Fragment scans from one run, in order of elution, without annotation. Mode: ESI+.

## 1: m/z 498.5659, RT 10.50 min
| Ion m/z | Rel. Int. |
| ---: | ---: |
| 236.122 | 10 |
| 357.103 | 6 |
| 453.321 | 3 |
| 454.326 | 10 |
| 479.215 | 5 |
| 480.344 | 100 |
| 481.327 | 42 |
| 482.331 | 13 |

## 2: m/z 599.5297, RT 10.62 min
| Ion m/z | Rel. Int. |
| ---: | ---: |
| 391.184 | 14 |
| 449.162 | 19 |
| 511.130 | 23 |
| 512.902 | 16 |
| 537.228 | 36 |
| 538.193 | 20 |
| 539.097 | 14 |
| 553.039 | 16 |
| 554.233 | 21 |
| 555.214 | 100 |
| 564.568 | 23 |
| 579.730 | 18 |
| 580.551 | 28 |
| 581.085 | 17 |
| 581.422 | 54 |
| 582.289 | 57 |
| 583.385 | 32 |
| 597.181 | 17 |

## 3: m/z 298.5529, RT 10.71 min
| Ion m/z | Rel. Int. |
| ---: | ---: |
| 118.959 | 36 |
| 169.083 | 66 |
| 198.115 | 11 |
| 237.053 | 49 |
| 237.835 | 37 |
| 242.960 | 37 |
| 268.178 | 38 |
| 270.326 | 32 |
| 275.707 | 15 |
| 278.162 | 51 |
| 278.306 | 43 |
| 279.143 | 100 |
| 279.351 | 98 |
| 280.308 | 84 |
| 294.116 | 41 |

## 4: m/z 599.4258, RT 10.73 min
| Ion m/z | Rel. Int. |
| ---: | ---: |
| 227.251 | 12 |
| 273.091 | 4 |
| 311.116 | 4 |
| 343.057 | 9 |
| 534.932 | 5 |
| 537.208 | 9 |
| 540.267 | 4 |
| 555.218 | 27 |
| 562.465 | 6 |
| 571.376 | 5 |
| 579.363 | 8 |
| 579.943 | 5 |
| 580.473 | 11 |
| 581.372 | 100 |
| 582.371 | 42 |
| 583.364 | 5 |
| 595.326 | 12 |
| 597.237 | 10 |

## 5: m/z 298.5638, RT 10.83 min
| Ion m/z | Rel. Int. |
| ---: | ---: |
| 123.127 | 4 |
| 141.164 | 4 |
| 163.092 | 4 |
| 177.178 | 4 |
| 183.109 | 54 |
| 184.135 | 8 |
| 185.146 | 4 |
| 243.094 | 6 |
| 251.215 | 7 |
| 261.135 | 19 |
| 278.279 | 3 |
| 279.189 | 100 |
| 279.774 | 7 |
| 280.165 | 17 |

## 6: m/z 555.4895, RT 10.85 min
| Ion m/z | Rel. Int. |
| ---: | ---: |
| 243.053 | 21 |
| 269.100 | 34 |
| 423.169 | 20 |
| 455.131 | 23 |
| 456.130 | 32 |
| 466.984 | 22 |
| 467.215 | 58 |
| 469.940 | 25 |
| 511.206 | 100 |
| 512.206 | 29 |
| 519.283 | 26 |
| 521.272 | 19 |
| 536.384 | 58 |
| 537.140 | 55 |
| 537.468 | 19 |
| 539.339 | 46 |
| 547.241 | 20 |
| 551.318 | 56 |

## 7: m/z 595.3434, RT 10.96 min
| Ion m/z | Rel. Int. |
| ---: | ---: |
| 199.097 | 6 |
| 227.121 | 6 |
| 232.272 | 6 |
| 259.086 | 6 |
| 271.015 | 12 |
| 315.149 | 6 |
| 331.096 | 11 |
| 375.172 | 7 |
| 469.202 | 37 |
| 509.188 | 60 |
| 509.348 | 9 |
| 510.236 | 23 |
| 511.254 | 18 |
| 533.081 | 5 |
| 537.236 | 10 |
| 577.203 | 100 |
| 578.227 | 28 |
| 579.196 | 6 |

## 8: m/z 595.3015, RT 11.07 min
| Ion m/z | Rel. Int. |
| ---: | ---: |
| 243.094 | 3 |
| 271.128 | 3 |
| 287.135 | 3 |
| 331.155 | 3 |
| 439.143 | 5 |
| 469.215 | 13 |
| 484.332 | 6 |
| 509.240 | 12 |
| 510.198 | 3 |
| 511.215 | 16 |
| 533.165 | 3 |
| 576.406 | 4 |
| 577.228 | 100 |
| 578.214 | 36 |

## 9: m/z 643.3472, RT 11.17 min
| Ion m/z | Rel. Int. |
| ---: | ---: |
| 359.200 | 15 |
| 459.227 | 14 |
| 511.168 | 15 |
| 555.355 | 14 |
| 556.222 | 29 |
| 581.235 | 10 |
| 594.330 | 28 |
| 595.463 | 25 |
| 599.196 | 26 |
| 612.315 | 14 |
| 623.400 | 100 |
| 624.357 | 53 |
| 624.520 | 14 |
| 625.460 | 19 |
| 626.255 | 32 |
| 627.183 | 10 |
| 639.279 | 12 |
| 641.329 | 10 |

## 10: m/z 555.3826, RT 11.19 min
| Ion m/z | Rel. Int. |
| ---: | ---: |
| 371.172 | 84 |
| 372.162 | 29 |
| 429.337 | 100 |
| 430.341 | 38 |
| 443.162 | 32 |
| 455.191 | 37 |
| 469.164 | 27 |
| 473.366 | 44 |
| 493.299 | 43 |
| 511.126 | 90 |
| 535.107 | 41 |
| 536.178 | 60 |
| 536.365 | 38 |
| 537.231 | 49 |
| 538.305 | 54 |
| 539.246 | 54 |
| 551.259 | 65 |
| 553.167 | 36 |

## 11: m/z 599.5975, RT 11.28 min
| Ion m/z | Rel. Int. |
| ---: | ---: |
| 177.038 | 10 |
| 265.239 | 7 |
| 301.218 | 16 |
| 377.295 | 6 |
| 415.206 | 36 |
| 467.427 | 7 |
| 473.358 | 8 |
| 486.457 | 6 |
| 493.178 | 12 |
| 511.060 | 10 |
| 518.372 | 11 |
| 555.235 | 25 |
| 575.272 | 6 |
| 580.367 | 11 |
| 581.348 | 14 |
| 582.262 | 12 |
| 583.338 | 100 |
| 584.385 | 11 |

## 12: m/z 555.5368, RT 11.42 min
| Ion m/z | Rel. Int. |
| ---: | ---: |
| 235.165 | 13 |
| 283.094 | 25 |
| 300.092 | 99 |
| 300.291 | 9 |
| 393.452 | 14 |
| 449.130 | 9 |
| 455.208 | 16 |
| 467.196 | 11 |
| 469.329 | 20 |
| 511.202 | 38 |
| 513.407 | 15 |
| 519.311 | 9 |
| 520.326 | 10 |
| 536.311 | 13 |
| 537.225 | 24 |
| 538.354 | 100 |
| 539.385 | 67 |
| 547.302 | 11 |

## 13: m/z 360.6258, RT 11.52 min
| Ion m/z | Rel. Int. |
| ---: | ---: |
| 268.287 | 100 |
| 269.323 | 15 |
| 341.349 | 4 |

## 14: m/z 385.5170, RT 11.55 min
| Ion m/z | Rel. Int. |
| ---: | ---: |
| 134.117 | 23 |
| 172.043 | 44 |
| 177.173 | 19 |
| 201.898 | 55 |
| 254.214 | 24 |
| 271.816 | 18 |
| 272.089 | 23 |
| 285.007 | 35 |
| 296.310 | 23 |
| 311.106 | 21 |
| 324.318 | 51 |
| 328.383 | 78 |
| 342.235 | 22 |
| 349.283 | 40 |
| 366.320 | 100 |
| 367.264 | 41 |
| 368.411 | 30 |
| 382.212 | 22 |

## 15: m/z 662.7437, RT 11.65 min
| Ion m/z | Rel. Int. |
| ---: | ---: |
| 218.066 | 18 |
| 236.079 | 5 |
| 336.123 | 86 |
| 337.169 | 17 |
| 338.225 | 4 |
| 354.152 | 12 |
| 449.216 | 31 |
| 450.220 | 11 |
| 481.344 | 5 |
| 549.252 | 100 |
| 550.296 | 22 |
| 551.281 | 9 |

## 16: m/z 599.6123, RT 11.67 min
| Ion m/z | Rel. Int. |
| ---: | ---: |
| 350.242 | 17 |
| 371.190 | 37 |
| 380.241 | 23 |
| 415.268 | 37 |
| 423.224 | 44 |
| 450.217 | 19 |
| 457.178 | 18 |
| 486.335 | 27 |
| 488.370 | 21 |
| 493.146 | 16 |
| 499.148 | 30 |
| 511.184 | 16 |
| 555.251 | 100 |
| 572.062 | 16 |
| 577.118 | 18 |
| 580.250 | 38 |
| 581.318 | 95 |
| 582.398 | 37 |

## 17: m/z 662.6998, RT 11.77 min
| Ion m/z | Rel. Int. |
| ---: | ---: |
| 218.097 | 11 |
| 336.152 | 100 |
| 337.149 | 15 |
| 354.159 | 18 |
| 449.258 | 33 |
| 481.125 | 12 |
| 495.248 | 39 |
| 496.238 | 10 |
| 543.328 | 30 |
| 544.377 | 14 |
| 549.239 | 98 |
| 550.272 | 20 |
| 551.299 | 60 |
| 607.370 | 29 |
| 643.255 | 9 |
| 644.036 | 14 |
| 646.255 | 11 |
| 646.463 | 8 |

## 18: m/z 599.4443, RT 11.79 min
| Ion m/z | Rel. Int. |
| ---: | ---: |
| 215.108 | 20 |
| 311.234 | 73 |
| 371.250 | 20 |
| 415.201 | 28 |
| 506.741 | 28 |
| 509.340 | 26 |
| 511.239 | 22 |
| 513.186 | 21 |
| 527.511 | 24 |
| 555.255 | 100 |
| 563.347 | 20 |
| 580.476 | 34 |
| 581.123 | 45 |
| 581.320 | 29 |
| 581.666 | 21 |
| 582.286 | 40 |
| 583.342 | 41 |
| 597.233 | 22 |

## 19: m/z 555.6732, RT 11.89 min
| Ion m/z | Rel. Int. |
| ---: | ---: |
| 378.139 | 39 |
| 381.087 | 22 |
| 393.267 | 27 |
| 456.208 | 100 |
| 463.084 | 21 |
| 466.179 | 23 |
| 467.225 | 20 |
| 491.104 | 24 |
| 493.036 | 32 |
| 495.252 | 38 |
| 511.210 | 54 |
| 512.229 | 27 |
| 515.084 | 21 |
| 536.182 | 35 |
| 537.357 | 43 |
| 538.340 | 78 |
| 538.561 | 30 |
| 539.393 | 60 |

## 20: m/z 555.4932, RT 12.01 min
| Ion m/z | Rel. Int. |
| ---: | ---: |
| 255.167 | 27 |
| 335.131 | 31 |
| 371.187 | 45 |
| 394.097 | 26 |
| 405.160 | 23 |
| 423.162 | 47 |
| 449.021 | 27 |
| 509.377 | 27 |
| 510.300 | 24 |
| 511.166 | 87 |
| 536.276 | 66 |
| 536.536 | 35 |
| 537.244 | 100 |
| 537.575 | 29 |
| 538.274 | 78 |
| 538.649 | 29 |
| 539.225 | 28 |
| 553.291 | 26 |

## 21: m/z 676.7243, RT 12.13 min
| Ion m/z | Rel. Int. |
| ---: | ---: |
| 218.088 | 10 |
| 232.094 | 10 |
| 236.088 | 4 |
| 336.135 | 90 |
| 337.147 | 20 |
| 350.177 | 50 |
| 351.190 | 15 |
| 354.173 | 8 |
| 368.224 | 5 |
| 449.240 | 18 |
| 463.211 | 41 |
| 464.261 | 5 |
| 481.201 | 5 |
| 549.232 | 52 |
| 550.233 | 13 |
| 563.238 | 100 |
| 564.238 | 21 |

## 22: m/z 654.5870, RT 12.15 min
| Ion m/z | Rel. Int. |
| ---: | ---: |
| 186.146 | 18 |
| 196.099 | 87 |
| 210.085 | 100 |
| 214.106 | 66 |
| 228.161 | 21 |
| 229.174 | 12 |
| 314.128 | 11 |
| 427.304 | 19 |
| 441.211 | 36 |
| 458.691 | 8 |
| 527.264 | 20 |
| 541.244 | 29 |
| 542.304 | 14 |
| 543.216 | 11 |
| 626.302 | 14 |
| 636.454 | 15 |
| 638.398 | 11 |
| 644.790 | 9 |

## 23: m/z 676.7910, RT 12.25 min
| Ion m/z | Rel. Int. |
| ---: | ---: |
| 218.078 | 20 |
| 232.030 | 11 |
| 336.155 | 83 |
| 337.205 | 17 |
| 350.159 | 57 |
| 449.184 | 17 |
| 463.282 | 29 |
| 481.216 | 56 |
| 549.255 | 39 |
| 550.272 | 12 |
| 563.264 | 100 |
| 564.244 | 33 |
| 612.138 | 10 |
| 641.087 | 21 |
| 642.085 | 20 |
| 657.534 | 11 |
| 658.401 | 13 |
| 659.260 | 20 |

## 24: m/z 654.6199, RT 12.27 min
| Ion m/z | Rel. Int. |
| ---: | ---: |
| 196.159 | 52 |
| 210.121 | 61 |
| 214.074 | 55 |
| 228.128 | 38 |
| 353.107 | 22 |
| 459.193 | 86 |
| 541.257 | 28 |
| 617.359 | 31 |
| 618.085 | 25 |
| 619.331 | 26 |
| 626.384 | 27 |
| 634.607 | 22 |
| 634.987 | 32 |
| 635.344 | 58 |
| 636.041 | 27 |
| 636.335 | 100 |
| 637.394 | 73 |
| 638.526 | 26 |

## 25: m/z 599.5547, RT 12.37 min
| Ion m/z | Rel. Int. |
| ---: | ---: |
| 259.024 | 21 |
| 323.116 | 27 |
| 371.035 | 26 |
| 377.226 | 100 |
| 415.228 | 26 |
| 437.138 | 32 |
| 449.219 | 39 |
| 493.143 | 25 |
| 537.229 | 34 |
| 555.205 | 93 |
| 567.063 | 26 |
| 575.408 | 26 |
| 580.309 | 54 |
| 580.534 | 36 |
| 581.238 | 48 |
| 582.279 | 32 |
| 583.187 | 28 |
| 584.812 | 26 |

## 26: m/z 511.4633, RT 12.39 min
| Ion m/z | Rel. Int. |
| ---: | ---: |
| 172.116 | 29 |
| 256.775 | 27 |
| 283.132 | 27 |
| 327.177 | 37 |
| 371.159 | 43 |
| 377.294 | 37 |
| 443.149 | 43 |
| 448.850 | 51 |
| 449.322 | 61 |
| 452.023 | 27 |
| 453.261 | 31 |
| 455.254 | 44 |
| 467.217 | 100 |
| 478.209 | 30 |
| 491.177 | 27 |
| 492.410 | 46 |
| 493.055 | 53 |
| 493.307 | 62 |

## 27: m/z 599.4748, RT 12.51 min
| Ion m/z | Rel. Int. |
| ---: | ---: |
| 423.194 | 37 |
| 433.247 | 45 |
| 461.186 | 68 |
| 462.249 | 81 |
| 469.209 | 33 |
| 511.210 | 30 |
| 537.132 | 36 |
| 555.221 | 86 |
| 556.211 | 36 |
| 575.978 | 39 |
| 577.988 | 28 |
| 579.325 | 41 |
| 580.374 | 37 |
| 580.713 | 28 |
| 581.195 | 50 |
| 581.443 | 100 |
| 582.322 | 83 |
| 582.680 | 51 |

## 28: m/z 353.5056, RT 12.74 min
| Ion m/z | Rel. Int. |
| ---: | ---: |
| 192.116 | 23 |
| 220.897 | 36 |
| 255.084 | 11 |
| 255.898 | 13 |
| 267.092 | 17 |
| 276.272 | 14 |
| 277.159 | 12 |
| 301.334 | 12 |
| 303.834 | 10 |
| 304.212 | 18 |
| 317.247 | 15 |
| 324.135 | 12 |
| 324.397 | 22 |
| 331.086 | 27 |
| 334.142 | 100 |
| 334.321 | 64 |
| 335.211 | 48 |
| 335.960 | 13 |

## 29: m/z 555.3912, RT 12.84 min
| Ion m/z | Rel. Int. |
| ---: | ---: |
| 199.072 | 26 |
| 371.137 | 67 |
| 398.152 | 24 |
| 420.326 | 24 |
| 490.147 | 33 |
| 493.155 | 41 |
| 510.292 | 42 |
| 511.187 | 100 |
| 535.277 | 55 |
| 535.507 | 30 |
| 535.926 | 26 |
| 536.443 | 40 |
| 537.208 | 50 |
| 538.370 | 97 |
| 538.657 | 41 |
| 539.403 | 39 |
| 544.365 | 37 |
| 547.429 | 33 |

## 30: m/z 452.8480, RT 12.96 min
| Ion m/z | Rel. Int. |
| ---: | ---: |
| 172.196 | 7 |
| 184.224 | 6 |
| 310.363 | 12 |
| 312.357 | 100 |
| 313.362 | 25 |
| 314.374 | 3 |

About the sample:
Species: Fungi
MS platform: amaZon X
Preparation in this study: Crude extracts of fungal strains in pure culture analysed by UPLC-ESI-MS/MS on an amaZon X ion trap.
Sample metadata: setting: root endosphere isolate; material: crude extract of pure fungal culture; method: UPLC-ESI-MS/MS, amaZon X
Title: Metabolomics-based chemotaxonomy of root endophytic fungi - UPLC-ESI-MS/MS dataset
